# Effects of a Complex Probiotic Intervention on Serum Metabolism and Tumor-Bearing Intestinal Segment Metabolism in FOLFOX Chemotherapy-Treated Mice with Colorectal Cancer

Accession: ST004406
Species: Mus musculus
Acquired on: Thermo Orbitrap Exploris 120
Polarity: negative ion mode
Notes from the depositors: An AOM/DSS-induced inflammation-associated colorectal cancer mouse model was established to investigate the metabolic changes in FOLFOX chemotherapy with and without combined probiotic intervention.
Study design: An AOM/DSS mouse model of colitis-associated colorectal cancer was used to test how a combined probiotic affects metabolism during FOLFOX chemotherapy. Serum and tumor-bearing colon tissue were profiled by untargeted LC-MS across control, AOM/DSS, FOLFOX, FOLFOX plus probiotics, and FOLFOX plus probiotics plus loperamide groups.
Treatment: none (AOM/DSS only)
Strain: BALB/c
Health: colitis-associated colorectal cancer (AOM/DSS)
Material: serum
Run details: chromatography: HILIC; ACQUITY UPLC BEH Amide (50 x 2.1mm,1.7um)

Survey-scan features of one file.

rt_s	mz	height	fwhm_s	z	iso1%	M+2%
103	179.988	4.2e5	18	-	-	-
103	840.489	3.6e5	7	-	-	-
103	283.986	2.9e5	3	-	-	-
103	82.172	2.8e5	5	-	-	-
103	785.577	2.5e5	3	-	-	-
103	215.001	2.2e5	6	-	-	-
103	593.271	2.2e5	15	-	-	-
103	803.626	2.1e5	3	-	-	-
103	901.541	2.0e5	11	-	-	-
103	187.019	2.0e5	6	-	-	-
103	469.099	1.9e5	3	-	-	-
103	145.014	1.7e5	3	-	-	-
103	759.523	1.4e5	5	-	-	-
103	762.539	1.5e6	7	-	-	-
103	787.594	1.5e6	5	1	45	-
103	871.687	1.4e6	9	1	66	18
103	822.508	8.0e5	5	-	-	-
103	81.724	4.9e5	7	-	-	-
103	805.603	4.7e5	7	-	-	-
103	116.972	3.9e5	11	-	-	-
103	660.257	3.9e5	7	-	-	-
103	861.548	3.8e5	6	-	-	-
103	300.066	3.5e5	7	-	-	-
103	817.643	3.2e5	5	-	-	-
103	84.842	2.8e5	3	-	-	-
103	676.233	2.8e5	6	-	-	-
103	781.478	2.8e5	5	-	-	-
103	80.391	2.7e5	7	-	-	-
103	335.100	2.7e5	5	-	-	-
103	783.476	2.1e5	5	-	-	-
103	87.735	2.1e5	3	-	-	-
103	228.008	2.1e5	10	-	-	-
103	499.245	1.8e5	12	-	-	-
103	311.167	1.5e5	11	-	-	-
103	138.019	1.5e5	4	-	-	-
103	760.522	1.5e5	4	-	-	-
104	775.593	1.2e6	5	1	46	-
104	750.537	9.7e5	8	-	-	-
104	577.299	6.0e5	5	-	-	-
104	415.160	5.4e5	3	-	-	-
104	129.055	5.1e5	17	-	-	-
104	685.525	5.1e5	6	-	-	-
104	816.572	3.3e5	11	-	-	-
104	673.524	3.1e5	7	-	-	-
104	594.879	2.5e5	5	2	111	-
104	870.676	2.3e5	26	-	-	-
104	843.658	2.0e5	5	-	-	-
104	678.229	2.0e5	4	-	-	-
104	580.863	1.6e5	4	-	-	-
104	845.672	1.5e5	7	-	-	-
104	86.024	1.2e5	5	-	-	-
105	180.033	1.6e6	3	-	-	-
105	182.075	1.5e6	3	-	-	-
105	219.058	1.2e6	3	-	-	-
105	84.732	1.2e6	5	-	-	-
105	843.580	1.0e6	5	1	42	-
105	880.614	1.0e6	3	1	55	-
105	819.538	8.6e5	5	-	-	-
105	139.092	6.6e5	3	-	-	-
105	177.040	6.4e5	13	-	-	-
105	325.128	4.2e5	3	-	-	-
105	192.958	3.8e5	12	-	-	-
105	87.045	3.4e5	11	-	-	-
105	662.254	3.1e5	6	-	-	-
105	573.350	2.6e5	5	-	-	-
105	325.183	2.1e5	12	-	-	-
105	295.227	2.0e5	13	-	-	-
105	631.330	1.9e5	3	-	-	-
105	542.336	1.9e5	3	-	-	-
105	817.523	1.5e5	3	-	-	-
105	176.038	1.4e6	3	-	-	-
105	188.092	1.4e6	3	-	-	-
105	256.235	1.4e6	85	-	-	-
105	181.086	1.1e6	3	-	-	-
105	189.058	1.1e6	3	-	-	-
105	726.411	6.6e5	3	-	-	-
105	253.216	6.4e5	22	-	-	-
105	131.034	5.3e5	17	-	-	-
105	859.554	4.0e5	5	-	-	-
105	835.510	3.8e5	8	-	-	-
105	744.562	3.2e5	5	-	-	-
105	84.396	3.2e5	5	-	-	-
105	237.060	2.8e5	11	-	-	-
105	133.050	1.8e5	7	-	-	-
105	581.870	1.7e5	4	-	-	-
105	630.375	1.6e5	3	-	-	-
105	84.507	1.5e5	3	-	-	-
106	265.118	1.0e6	3	-	-	-
106	642.425	8.7e5	7	1	36	38
106	628.322	6.4e5	5	-	-	-
106	552.307	6.4e5	5	-	-	-
106	608.390	4.9e5	6	1	39	-
106	99.008	3.8e5	15	-	-	-
106	298.183	3.4e5	4	-	-	-
106	821.538	2.8e5	5	-	-	-
106	130.087	2.7e5	7	-	-	-
106	818.588	2.7e5	7	-	-	-
106	83.063	2.4e5	5	-	-	-
106	669.444	2.4e5	5	-	-	-
106	661.262	2.0e5	4	-	-	-
